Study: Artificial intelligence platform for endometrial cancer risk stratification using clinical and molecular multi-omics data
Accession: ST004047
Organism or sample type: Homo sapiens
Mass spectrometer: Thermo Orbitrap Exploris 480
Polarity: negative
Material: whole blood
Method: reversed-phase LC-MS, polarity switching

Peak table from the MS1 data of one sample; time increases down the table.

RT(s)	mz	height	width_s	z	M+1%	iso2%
454	319.191	2.5e6	5	1	20	-
454	331.176	1.5e6	5	2	33	-
454	165.128	9.4e5	3	-	-	-
455	189.140	3.6e6	4	1	14	-
455	91.022	3.4e6	4	-	-	-
455	313.078	3.2e6	4	1	17	17
455	297.047	3.2e6	4	-	-	-
455	607.348	2.1e6	6	1	36	-
455	74.991	9.2e5	4	-	-	-
455	93.001	8.2e5	4	-	-	-
455	298.046	7.6e5	3	-	-	-
455	417.264	7.5e5	5	-	-	-
455	341.270	6.1e5	5	-	-	-
455	115.921	6.8e6	22	-	-	-
455	359.184	5.2e6	4	1	20	-
455	205.160	3.3e6	4	1	16	-
455	362.158	2.8e6	4	1	21	-
455	381.166	2.5e6	4	1	20	-
455	345.168	1.9e6	4	-	-	-
455	211.170	1.7e6	4	-	-	-
455	233.191	1.5e6	4	-	-	-
455	335.139	1.1e6	4	-	-	-
455	295.228	1.0e6	6	-	-	-
455	231.175	8.9e5	4	-	-	-
455	577.351	8.4e5	3	-	-	-
455	279.197	7.2e5	3	-	-	-
455	265.148	6.7e5	30	-	-	-
455	243.953	6.4e5	26	-	-	-
456	519.317	2.2e6	4	1	36	-
456	259.155	2.0e6	4	2	30	-
456	211.134	1.9e6	5	-	-	-
456	345.145	1.4e6	4	-	-	-
456	385.205	1.3e6	5	-	-	-
456	149.134	9.9e5	4	-	-	-
456	392.212	6.1e5	5	2	39	-
457	334.902	8.1e5	4	-	-	-
457	461.311	7.9e5	15	-	-	-
457	354.248	6.8e5	4	-	-	-
457	261.631	6.3e5	6	2	49	-
458	361.238	1.3e6	5	-	-	-
458	473.311	1.1e6	11	1	32	-
458	266.145	1.1e6	5	2	36	-
458	321.168	9.6e5	3	-	-	-
458	183.139	9.0e5	5	-	-	-
458	391.179	7.1e5	5	-	-	-
458	295.191	5.8e6	5	1	17	-
458	389.270	3.5e6	4	1	28	-
458	336.160	1.3e6	7	2	37	-
458	297.169	1.1e6	4	-	-	-
458	317.173	9.5e5	6	-	-	-
458	324.143	9.2e5	3	-	-	-
458	300.143	6.4e5	3	-	-	-
459	275.165	3.1e6	5	1	15	-
459	227.202	1.9e6	5	1	17	-
459	451.216	7.5e5	6	-	-	-
459	339.217	6.6e5	10	-	-	-
460	247.170	3.4e6	4	1	18	-
460	341.233	1.7e6	6	1	17	-
460	471.348	8.6e5	4	1	45	-
460	357.280	8.1e5	5	-	-	-
460	580.292	6.8e5	4	-	-	-
460	375.194	2.2e6	5	-	-	-
460	263.129	1.6e6	5	-	-	-
460	609.364	1.3e6	7	1	40	-
460	551.395	1.0e6	4	1	51	-
460	497.944	1.0e6	4	-	-	-
460	421.259	8.1e5	11	-	-	-
460	168.989	7.8e5	4	-	-	-
460	280.983	7.7e5	3	-	-	-
461	534.250	4.8e6	5	1	28	6
461	346.975	2.8e6	4	-	-	-
461	296.632	1.8e6	5	2	34	-
461	437.237	1.6e6	5	1	31	-
461	256.628	1.6e6	5	2	40	-
461	445.296	1.1e6	5	-	-	-
461	551.304	1.1e6	5	1	33	-
461	491.284	8.6e5	5	-	-	-
461	455.317	6.2e5	5	-	-	-
462	172.142	1.0e6	5	-	-	-
462	423.275	9.3e5	5	-	-	-
462	359.190	6.2e5	4	-	-	-
463	469.333	3.0e6	3	1	38	-
463	281.139	2.3e6	3	-	-	-
463	314.939	1.2e6	3	-	-	-
463	314.119	9.4e5	7	-	-	-
463	357.207	9.1e5	4	1	23	-
463	316.936	8.4e5	4	-	-	-
463	257.176	7.9e5	3	-	-	-
464	611.379	3.2e6	6	1	41	8
464	311.223	2.6e6	6	1	20	-
464	345.243	2.5e6	4	1	19	-
464	263.201	1.2e6	11	1	19	-
464	223.207	8.0e5	5	-	-	-
464	550.315	7.9e5	3	-	-	-
464	333.207	7.3e6	4	1	25	-
464	221.131	4.7e6	5	1	12	-
464	277.144	3.4e6	4	-	-	-
464	413.291	2.8e6	4	1	23	-
464	411.202	2.7e6	4	1	25	-
464	220.147	1.9e6	3	-	-	-
464	265.181	1.8e6	6	1	20	-
464	507.223	1.3e6	4	1	29	-
464	355.189	1.1e6	3	-	-	-
464	323.186	1.0e6	4	-	-	-
464	235.170	6.6e5	9	-	-	-
465	458.229	2.5e6	4	1	19	-
465	453.231	1.9e6	5	1	29	-
465	219.139	1.6e6	5	-	-	-
465	290.912	1.1e6	4	-	-	-
465	337.167	8.5e5	7	2	55	-
465	288.915	6.6e5	5	-	-	-
466	331.189	6.6e6	4	1	19	-
466	473.290	3.7e6	4	1	27	8
466	291.196	2.8e6	4	1	21	-
466	451.306	2.6e6	5	1	30	6
466	459.273	1.2e6	4	-	-	-
466	461.203	1.2e6	4	-	-	-
466	476.261	1.2e6	3	1	29	-
466	651.375	8.0e5	5	1	50	-
466	487.272	7.7e5	4	-	-	-
466	449.244	6.5e5	3	-	-	-
466	83.025	5.0e6	3	-	-	-
466	556.331	3.1e6	5	1	31	-
466	469.257	2.7e6	4	1	23	-
466	483.294	1.5e6	5	1	34	-
466	491.239	1.0e6	4	1	25	-
466	495.278	9.5e5	7	1	28	-
466	425.267	8.8e5	3	-	-	-
467	297.207	4.2e6	9	1	21	-
467	475.327	3.4e6	5	1	33	-
467	329.233	1.1e6	11	-	-	-
467	473.272	6.2e5	3	-	-	-
468	315.254	3.5e6	4	1	19	-
468	351.217	1.4e6	6	1	17	-
468	525.252	1.8e6	5	-	-	-
468	262.122	1.7e6	5	-	-	-
468	499.308	1.4e6	5	1	30	-
468	431.280	1.3e6	4	1	35	-
468	369.144	1.2e6	3	-	-	-
468	491.337	9.6e5	6	1	35	-
469	397.223	6.8e6	5	1	24	-
469	307.189	3.3e6	4	-	-	-
469	383.295	1.4e6	5	1	33	-
469	448.933	1.1e6	3	-	-	-
469	230.155	6.1e5	3	-	-	-
469	265.141	5.1e6	3	1	17	-
469	419.316	5.0e6	5	1	30	-
469	401.306	4.2e6	4	1	32	-
469	121.029	3.0e6	17	-	-	-
469	253.217	2.5e6	5	1	22	-
469	432.320	2.3e6	5	-	-	-
469	267.196	2.1e6	4	1	14	-
469	327.218	1.9e6	10	1	23	-
469	295.111	1.5e6	8	2	38	-
469	331.176	1.3e6	5	2	36	-
469	179.144	1.2e6	3	-	-	-
469	389.268	1.2e6	6	-	-	-
469	461.363	1.1e6	4	-	-	-
469	251.126	1.1e6	3	-	-	-
469	268.116	1.0e6	3	-	-	-
469	283.228	1.0e6	9	-	-	-
469	235.134	7.2e5	3	-	-	-
470	526.315	5.9e6	3	1	25	-
470	452.278	4.9e6	3	1	31	-
470	321.207	2.3e6	15	1	20	-
470	347.222	2.0e6	4	1	24	-
470	227.201	1.3e6	5	-	-	-
470	357.207	1.0e6	5	-	-	-
471	433.332	3.0e6	5	1	31	-
471	603.305	2.1e6	4	1	36	-
471	586.314	1.4e6	3	-	-	-
471	682.333	1.2e6	5	1	37	-
471	301.217	1.2e6	5	-	-	-
471	576.287	1.1e6	3	-	-	-
471	417.264	1.0e6	5	1	33	-
471	275.165	9.7e5	3	-	-	-
471	447.311	8.4e5	5	-	-	-
471	337.202	7.9e5	5	-	-	-
472	473.289	4.4e6	3	1	29	-
472	241.181	3.7e6	5	1	14	-
472	476.261	1.4e6	3	-	-	-
472	243.196	1.3e6	3	-	-	-
472	932.601	1.1e6	3	1	48	-
472	459.274	1.1e6	4	1	26	-
472	449.244	6.7e5	3	-	-	-
472	363.254	6.6e5	5	-	-	-
472	239.165	2.2e6	4	1	13	-
472	367.249	1.6e6	5	1	26	-
472	256.116	1.2e6	3	-	-	-
472	469.334	1.0e6	8	1	33	-
472	345.207	9.2e5	7	-	-	-
472	736.454	7.2e5	3	-	-	-
472	203.155	6.9e5	3	-	-	-
473	253.142	6.6e6	4	1	13	-
473	277.142	3.5e6	4	1	15	-
473	579.305	2.5e6	4	1	23	-
473	277.217	2.4e6	9	1	17	-
473	151.149	2.0e6	3	-	-	-
473	299.186	1.8e6	3	-	-	-
473	688.455	1.6e6	3	-	-	-
